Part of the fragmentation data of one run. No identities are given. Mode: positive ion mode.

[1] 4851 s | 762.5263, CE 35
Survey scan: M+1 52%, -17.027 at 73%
# medium (10-50%)
576.3172, 537.3242, 608.6385, 743.9731, 705.0820, 569.3607, 533.6956, 625.2597, 716.4119, 457.6578, 558.6779, 744.9005, 560.4086, 727.0403, 479.5305, 538.7205, 726.1924, 372.1799, 706.6963, 643.5594, 377.4451
# tall (above 50% of base peak)
702.7798

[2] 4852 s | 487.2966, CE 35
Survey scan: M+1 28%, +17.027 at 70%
# medium (10-50%)
375.2390
# tall (above 50% of base peak)
431.1087

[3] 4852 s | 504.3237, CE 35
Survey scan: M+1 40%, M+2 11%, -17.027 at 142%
# short (below 10%)
431.1703
# tall (above 50% of base peak)
487.1190

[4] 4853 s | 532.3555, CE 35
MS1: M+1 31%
# short (below 10%)
274.0910, 483.0612, 335.2017, 340.9302, 514.2742, 401.9981, 441.3005, 465.5209, 292.1442, 276.8804, 217.1230, 434.7561, 375.3232, 523.0337, 464.4455, 410.0952, 183.1137
# medium (10-50%)
431.2689, 515.1896, 496.9439, 489.7592
# tall (above 50% of base peak)
487.2455

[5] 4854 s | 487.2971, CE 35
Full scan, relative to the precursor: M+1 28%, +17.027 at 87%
# short (below 10%)
469.3200
# medium (10-50%)
375.2484
# tall (above 50% of base peak)
431.1031

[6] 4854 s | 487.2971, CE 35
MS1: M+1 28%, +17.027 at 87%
# short (below 10%)
471.2398, 470.2817, 452.1346
# medium (10-50%)
376.2393, 431.3233, 375.2510
# tall (above 50% of base peak)
432.2439

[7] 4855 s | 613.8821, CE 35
# medium (10-50%)
398.9899, 537.5225, 265.1566, 320.9630, 323.1032, 495.1725, 223.0540, 487.3400, 245.1131, 578.2983, 446.3966
# tall (above 50% of base peak)
595.6757, 351.3875, 423.2573, 481.4271, 553.4199, 596.3846, 383.3621, 516.3860, 224.9725, 376.3319, 341.2898

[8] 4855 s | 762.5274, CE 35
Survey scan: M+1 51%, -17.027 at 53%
# medium (10-50%)
399.1379, 702.2995, 716.5529, 548.4048, 582.9788, 457.2227, 440.4882, 505.0620, 452.1914, 718.6198, 400.0374, 498.3325, 314.0630, 709.4448, 648.4735, 726.4431, 297.3269, 373.2527, 508.2643, 325.7722
# tall (above 50% of base peak)
744.3419, 681.1508

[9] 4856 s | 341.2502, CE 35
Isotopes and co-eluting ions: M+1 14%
# short (below 10%)
247.2397, 121.0903, 135.0453, 149.1501, 305.2747, 108.9913, 146.9649
# tall (above 50% of base peak)
323.2178

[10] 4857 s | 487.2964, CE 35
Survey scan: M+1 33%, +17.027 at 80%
# medium (10-50%)
375.2766
# tall (above 50% of base peak)
431.1565

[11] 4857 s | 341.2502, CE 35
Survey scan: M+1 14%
# short (below 10%)
307.2119
# tall (above 50% of base peak)
325.2333

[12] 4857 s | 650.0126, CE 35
# medium (10-50%)
536.6671, 505.6940, 632.5003, 559.5704, 589.3598, 459.2889, 602.0848, 576.3409, 614.2166, 347.1940, 296.9427, 592.3352, 449.3755, 407.0970, 360.1147, 548.3859, 369.2207, 551.5377, 587.3561
# tall (above 50% of base peak)
631.5240, 593.3447, 463.3370

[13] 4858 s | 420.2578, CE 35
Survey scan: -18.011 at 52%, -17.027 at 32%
# medium (10-50%)
389.0053, 361.2779, 123.1232, 401.3258, 371.0910, 195.1433, 329.1034, 379.3046, 367.1283, 150.8989, 276.2419, 167.0167, 253.1645, 209.0501, 227.0204, 238.9191, 336.6935, 293.0842, 247.2150, 369.0409, 396.4730
# tall (above 50% of base peak)
402.4433

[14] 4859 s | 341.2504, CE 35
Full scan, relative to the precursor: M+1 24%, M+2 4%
# short (below 10%)
305.1709, 247.2359, 135.0428, 121.0144, 108.9996, 149.0805
# tall (above 50% of base peak)
323.2353

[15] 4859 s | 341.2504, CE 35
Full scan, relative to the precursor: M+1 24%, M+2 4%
# short (below 10%)
307.1924, 247.3043
# tall (above 50% of base peak)
325.2119

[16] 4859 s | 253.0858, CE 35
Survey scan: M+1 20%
# short (below 10%)
193.1640, 128.9848, 207.2450, 191.1981, 195.9801, 234.1080, 209.1447, 123.0293, 175.1186, 104.9975, 109.0592, 141.1134, 137.1092, 111.1313, 179.0377
# medium (10-50%)
197.1613, 238.1422, 211.2355, 217.1261, 195.1126
# tall (above 50% of base peak)
151.0008, 235.1656

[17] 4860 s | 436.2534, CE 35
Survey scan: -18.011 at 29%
# short (below 10%)
249.2750, 373.0353, 260.9634, 190.1951, 384.7654, 390.1471, 206.9125, 153.1224, 332.3015, 395.6898, 119.1361, 377.2275, 247.2090, 171.1210, 316.1138, 391.4567, 126.0903
# medium (10-50%)
395.0644, 405.4761, 344.9488, 291.2196
# tall (above 50% of base peak)
418.3781

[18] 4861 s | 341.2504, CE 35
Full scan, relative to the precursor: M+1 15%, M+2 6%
# short (below 10%)
247.2812, 305.2428, 135.0189, 121.0635, 161.0413, 108.8756
# tall (above 50% of base peak)
323.2230

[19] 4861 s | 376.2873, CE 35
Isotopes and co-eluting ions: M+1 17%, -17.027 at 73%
# short (below 10%)
261.2009, 269.2670, 109.0542, 112.8652, 274.3398
# medium (10-50%)
156.8243, 263.9595, 345.2315, 359.2229, 183.1141, 263.0641, 151.0391, 340.0414, 169.1610, 332.0772, 170.9060, 165.2125, 167.1393, 327.1949
# tall (above 50% of base peak)
320.2616, 358.3676, 341.2240

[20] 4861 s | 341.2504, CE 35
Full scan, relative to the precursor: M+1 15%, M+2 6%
# short (below 10%)
307.3017
# tall (above 50% of base peak)
325.2162

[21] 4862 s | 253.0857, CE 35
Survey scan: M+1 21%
# short (below 10%)
207.0605, 195.0595, 234.2535, 217.1184, 122.9896, 211.1919, 127.0322, 140.9665, 177.0995, 109.0459, 183.1030, 137.1471, 147.0650, 94.9279, 167.1391, 179.1072
# medium (10-50%)
235.1232, 197.0379, 238.0330, 225.1439, 129.0017
# tall (above 50% of base peak)
151.0202

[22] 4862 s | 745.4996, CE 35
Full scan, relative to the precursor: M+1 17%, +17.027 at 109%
# medium (10-50%)
565.0714, 489.2378, 673.7727, 409.2717, 349.2361, 521.4230, 395.1492, 359.2046, 632.4609, 709.2643, 623.5685, 614.8894, 421.3726, 383.0795, 342.9478, 585.6516, 699.8035, 284.1357
# tall (above 50% of base peak)
573.3510, 699.0209, 687.7640, 431.3351

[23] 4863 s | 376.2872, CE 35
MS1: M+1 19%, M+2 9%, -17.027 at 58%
# short (below 10%)
317.9829, 264.0381, 125.0378, 325.3087, 113.1157, 248.7460, 275.1107, 239.0600, 265.0689, 212.9744, 135.0720, 299.0023
# medium (10-50%)
319.2365, 263.0596, 341.0258, 289.0319, 340.2410, 327.3054, 336.1942, 309.2726
# tall (above 50% of base peak)
358.8146, 320.1862

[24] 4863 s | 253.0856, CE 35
# short (below 10%)
225.0566, 179.1298, 193.2009, 176.9710, 211.0038, 151.9427, 224.1944, 106.9568, 122.9734, 183.0583, 169.1543, 129.0774, 135.1561, 207.2302, 175.0030, 206.2584
# medium (10-50%)
235.2472, 237.9576, 196.9917, 195.1790, 217.1895
# tall (above 50% of base peak)
151.0270

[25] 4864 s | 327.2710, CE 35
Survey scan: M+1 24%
# short (below 10%)
214.0327, 292.2744, 282.2901, 228.2384, 297.1991, 251.9672, 249.2228, 293.1708, 129.0206, 156.1417, 286.8918, 251.0996, 122.9143
# medium (10-50%)
311.1250, 250.2620
# tall (above 50% of base peak)
310.2202

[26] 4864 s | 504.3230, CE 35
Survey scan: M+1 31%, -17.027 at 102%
# short (below 10%)
447.3680, 417.2112, 459.4419
# medium (10-50%)
487.5451
# tall (above 50% of base peak)
488.2327

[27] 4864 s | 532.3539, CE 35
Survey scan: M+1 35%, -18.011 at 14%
# short (below 10%)
514.7209, 470.7238, 218.8528, 199.0163, 308.0057, 402.4966, 347.8736, 478.1370, 517.0442, 329.8309, 227.2134, 483.2115, 473.4514, 443.9857, 157.0208, 504.5687, 193.1843
# medium (10-50%)
468.9801, 497.2441, 375.1989
# tall (above 50% of base peak)
487.1979, 431.2089

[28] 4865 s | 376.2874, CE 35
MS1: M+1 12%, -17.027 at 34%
# short (below 10%)
250.2833, 190.9856, 108.9647, 302.3622, 265.1717, 248.2702, 185.1759
# medium (10-50%)
359.0690, 327.3708, 357.4398, 358.2432, 361.3691, 263.0923, 263.9630, 163.1700, 299.2349, 341.2197, 319.0050, 124.8642, 339.8326, 331.1949
# tall (above 50% of base peak)
320.0853

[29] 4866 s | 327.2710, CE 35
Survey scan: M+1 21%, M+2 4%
# short (below 10%)
175.0593, 312.1636, 214.8618, 297.2721, 181.1403, 293.2912, 137.0042, 143.1568, 139.1063, 283.1417, 145.0831, 133.0849, 98.9560, 183.1419, 190.9221, 97.0600, 298.2736, 249.1385
# medium (10-50%)
255.1351, 251.0380
# tall (above 50% of base peak)
311.2196, 252.9610

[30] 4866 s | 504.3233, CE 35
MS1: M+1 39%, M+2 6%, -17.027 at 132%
# short (below 10%)
412.3370
# medium (10-50%)
487.4400
# tall (above 50% of base peak)
488.1713

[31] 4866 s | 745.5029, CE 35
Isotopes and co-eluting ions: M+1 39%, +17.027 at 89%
# medium (10-50%)
573.5152, 528.2954, 677.7880, 363.2697, 513.2145, 269.0445, 571.5679, 683.5082, 413.1470, 279.2789, 535.1105, 710.4912, 698.9805, 615.3741, 345.0571, 297.1161, 529.4819, 394.3789, 427.4597, 555.1929
# tall (above 50% of base peak)
727.0004, 727.7439

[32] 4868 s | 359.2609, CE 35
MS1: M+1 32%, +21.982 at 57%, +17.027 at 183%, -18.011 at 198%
# short (below 10%)
271.0385, 247.0579, 313.2480, 199.1353, 314.9944, 295.3423, 309.0893, 156.0833, 132.9758, 285.2382, 260.9109
# medium (10-50%)
340.6965, 251.1558, 323.2845
# tall (above 50% of base peak)
341.3477

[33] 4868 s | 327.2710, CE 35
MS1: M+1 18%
# short (below 10%)
182.9751, 176.9845, 293.2365, 297.1615, 282.8669, 122.9712, 181.1308, 288.0037, 265.2360, 214.9976, 109.1262, 160.8968, 137.8681, 226.1647, 131.0554, 239.1138, 312.2636
# medium (10-50%)
252.9365, 250.9691, 255.0197, 175.0054
# tall (above 50% of base peak)
311.1887

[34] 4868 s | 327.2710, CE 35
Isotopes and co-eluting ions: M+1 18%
# short (below 10%)
282.2386, 292.3554, 228.1824, 214.0949, 300.1855, 227.0635, 95.1014, 130.0869, 286.6987, 142.9166, 251.1210, 144.1514
# medium (10-50%)
311.1840
# tall (above 50% of base peak)
310.1698

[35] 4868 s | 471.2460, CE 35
# short (below 10%)
383.3137, 453.2956, 176.9681, 439.4807, 237.0605, 384.2589, 296.9485, 411.9491, 353.1072, 267.1307, 251.1196, 397.1868, 339.3190, 281.2383, 340.8802, 424.2727, 411.3239, 456.3012, 369.3253
# medium (10-50%)
425.3526
# tall (above 50% of base peak)
429.8866, 217.9162

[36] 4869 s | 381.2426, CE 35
# short (below 10%)
345.1184, 293.2325, 323.1772, 209.0782, 321.1047, 335.3330, 353.3929, 364.2583
# tall (above 50% of base peak)
363.2818

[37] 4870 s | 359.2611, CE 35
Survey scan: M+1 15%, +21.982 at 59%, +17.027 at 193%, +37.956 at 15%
# short (below 10%)
247.1865, 233.2478, 299.2176, 275.2306, 255.1134, 134.8884, 265.2853, 309.1723, 342.1331, 349.7254, 184.1448, 133.0070, 183.0514, 164.9435
# medium (10-50%)
251.2856, 323.2515
# tall (above 50% of base peak)
341.3098

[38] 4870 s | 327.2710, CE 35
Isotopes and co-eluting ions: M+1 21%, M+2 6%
# short (below 10%)
174.8254, 297.2630, 293.2436, 312.1627, 177.0737, 180.9529, 183.1100, 213.1576, 249.2601, 94.9080, 196.8640, 115.0997, 287.8404, 265.1704, 140.9515, 188.9122, 228.9264, 241.1199
# medium (10-50%)
252.9784, 250.9734, 255.0212
# tall (above 50% of base peak)
311.1286

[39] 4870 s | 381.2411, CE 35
# short (below 10%)
321.2094, 208.9964, 323.1406, 293.2959, 281.2063, 267.1008, 249.0667, 335.2756
# tall (above 50% of base peak)
363.2207

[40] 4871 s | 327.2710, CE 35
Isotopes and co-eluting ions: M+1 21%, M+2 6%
# short (below 10%)
311.1348, 250.1419, 292.2869, 214.1841, 282.2971, 228.2502, 293.1066, 185.9753, 144.0466, 129.0062, 97.0188, 156.0884
# tall (above 50% of base peak)
310.2229

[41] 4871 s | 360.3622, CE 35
# short (below 10%)
252.0921, 324.2419, 115.0087, 343.1642
# medium (10-50%)
118.9922, 242.3059, 342.3243
# tall (above 50% of base peak)
240.2700

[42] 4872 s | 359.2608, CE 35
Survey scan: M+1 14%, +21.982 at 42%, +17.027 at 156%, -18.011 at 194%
# short (below 10%)
265.0765, 350.1822, 271.0114, 134.9190, 313.3177, 310.3185, 197.1501, 135.9710, 305.3001, 253.1250, 297.3212, 257.1671, 274.9113, 199.1985, 303.3127, 229.0742, 192.9325, 242.3026
# medium (10-50%)
323.3855, 251.0605
# tall (above 50% of base peak)
341.3193, 340.7047

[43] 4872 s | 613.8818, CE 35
# medium (10-50%)
309.3745, 525.5532, 499.2341, 555.5027, 237.0714, 479.0386, 437.1348, 577.9351, 367.2919, 383.3284, 596.2607, 539.5125, 427.5252, 351.1505, 322.9942, 483.4632, 544.3256, 495.4298
# tall (above 50% of base peak)
595.2979, 553.9324, 369.3046, 581.3837

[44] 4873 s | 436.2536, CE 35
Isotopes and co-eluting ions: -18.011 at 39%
# short (below 10%)
375.8826, 378.4160, 376.8889, 348.3398, 165.0548, 395.1591, 404.3423, 332.3646, 407.9263, 380.2997, 365.8735, 383.4027, 401.0148, 298.1027, 265.3306, 333.3490, 362.7724, 373.3477
# medium (10-50%)
399.9819, 419.1668, 362.1128
# tall (above 50% of base peak)
418.2086

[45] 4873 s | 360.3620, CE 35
# short (below 10%)
116.9300, 325.2446, 162.1530, 300.2157, 314.3030, 252.0432, 106.9154, 307.0532, 284.9749
# medium (10-50%)
343.1269
# tall (above 50% of base peak)
119.1121, 242.2152, 342.2859

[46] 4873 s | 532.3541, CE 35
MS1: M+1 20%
# short (below 10%)
497.2836, 496.3619, 505.1542, 459.9990, 515.0691, 286.1783, 477.4667, 357.2943, 420.3752, 252.2534, 351.0814, 183.2052, 309.3787, 449.6569, 458.0520, 319.0959, 468.3242, 455.0078
# medium (10-50%)
514.2837, 465.0634
# tall (above 50% of base peak)
487.1722, 431.1843

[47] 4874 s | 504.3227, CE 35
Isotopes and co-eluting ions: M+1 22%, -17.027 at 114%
# short (below 10%)
431.2936
# tall (above 50% of base peak)
487.1404

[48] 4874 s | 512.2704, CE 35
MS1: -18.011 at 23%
# medium (10-50%)
495.3820, 423.1058, 476.3293, 325.3273, 364.6830, 399.6926, 237.0627, 477.1429, 424.0890, 463.3076, 459.1927, 281.1126, 151.1484, 442.6661, 452.4893, 267.9952, 451.6726, 461.0883, 340.1870, 425.0876, 466.5709
# tall (above 50% of base peak)
494.4735

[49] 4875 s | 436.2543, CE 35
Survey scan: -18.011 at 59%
# medium (10-50%)
348.0205, 384.7571, 427.2184, 377.3446, 183.2377, 392.2986, 393.1386, 292.3564, 395.3710, 378.2140, 236.0873, 321.0535, 318.2164, 400.3455, 376.4273, 304.1417, 362.3292, 380.4103, 379.6805
# tall (above 50% of base peak)
418.2970, 419.2437, 386.8230

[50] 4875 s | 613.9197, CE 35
# medium (10-50%)
581.3981, 267.2847, 383.4515, 425.1893, 261.1807, 410.3228, 569.3166, 355.2587, 441.3996, 465.6741, 457.0203, 518.6868, 568.0962, 309.1622, 584.3811, 349.2114
# tall (above 50% of base peak)
279.1934, 251.1634, 455.2486, 596.1890, 595.1544, 553.3107

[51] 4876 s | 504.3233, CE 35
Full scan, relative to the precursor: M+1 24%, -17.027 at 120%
# short (below 10%)
431.1787
# tall (above 50% of base peak)
487.2260

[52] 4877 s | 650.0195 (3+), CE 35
# medium (10-50%)
353.3687, 589.4135, 402.2017, 537.4821, 517.5801, 413.3272, 594.6351, 369.2690, 630.3706, 561.7408, 477.3909, 576.6019, 464.3784, 445.4755, 421.3317, 435.1636, 461.3361, 573.3873, 590.8566
# tall (above 50% of base peak)
631.5900, 632.6368, 563.1208

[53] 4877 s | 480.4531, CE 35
# medium (10-50%)
444.2999, 191.0137, 349.1906, 423.2485, 344.9274, 280.1512, 347.3322, 253.0591, 456.7807, 279.1567, 407.1403, 377.4164, 223.0346, 358.2063, 374.3742, 417.0198, 292.3529, 422.1851, 363.2287
# tall (above 50% of base peak)
462.2562, 463.4766, 333.3678

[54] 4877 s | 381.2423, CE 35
# short (below 10%)
321.2921, 293.2723, 323.0842, 193.1046, 319.2463, 209.0125, 307.2396, 364.3568, 335.3127, 249.2093, 303.0840, 299.2725, 263.2196, 340.0601
# tall (above 50% of base peak)
363.2827

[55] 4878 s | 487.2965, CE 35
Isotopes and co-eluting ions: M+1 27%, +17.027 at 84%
# short (below 10%)
453.0139, 471.2732, 358.1599, 439.2689, 435.2474, 353.3546
# medium (10-50%)
376.1724, 431.3798, 375.1935, 470.2909
# tall (above 50% of base peak)
432.3023

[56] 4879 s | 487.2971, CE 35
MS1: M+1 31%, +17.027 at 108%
# medium (10-50%)
375.1998
# tall (above 50% of base peak)
431.2047

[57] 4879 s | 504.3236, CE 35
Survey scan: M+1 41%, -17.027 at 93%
# tall (above 50% of base peak)
487.0810

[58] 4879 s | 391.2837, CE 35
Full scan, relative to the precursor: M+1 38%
# short (below 10%)
299.9069, 346.2084, 387.4113, 339.2808, 314.1691, 260.8446, 238.8694, 120.8523, 330.8598, 212.9800
# medium (10-50%)
279.9873, 375.0814, 167.0102, 168.0042, 278.9180, 340.9828, 355.8918, 388.1047, 371.6842
# tall (above 50% of base peak)
148.9283, 149.9437, 374.3557

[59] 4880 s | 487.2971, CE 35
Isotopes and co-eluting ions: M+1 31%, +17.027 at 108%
# short (below 10%)
470.3381, 453.1613, 471.0944, 255.0605, 393.2168
# medium (10-50%)
376.1024, 431.3400, 375.1273
# tall (above 50% of base peak)
432.2807

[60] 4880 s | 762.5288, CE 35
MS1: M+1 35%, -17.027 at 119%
# medium (10-50%)
633.4365, 647.5368, 484.5040, 436.9787, 395.2150, 503.4883, 278.0753, 472.5594, 529.2497, 658.1616, 606.2661, 285.2903, 408.3019, 689.9305, 745.7875
# tall (above 50% of base peak)
726.3267, 744.4743, 493.5233, 623.4532, 332.1954, 640.9360, 742.2576

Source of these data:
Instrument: LTQ-FT (Thermo Fisher Scientific)
This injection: blank or medium control
Project: LC-MS analysis of parsley
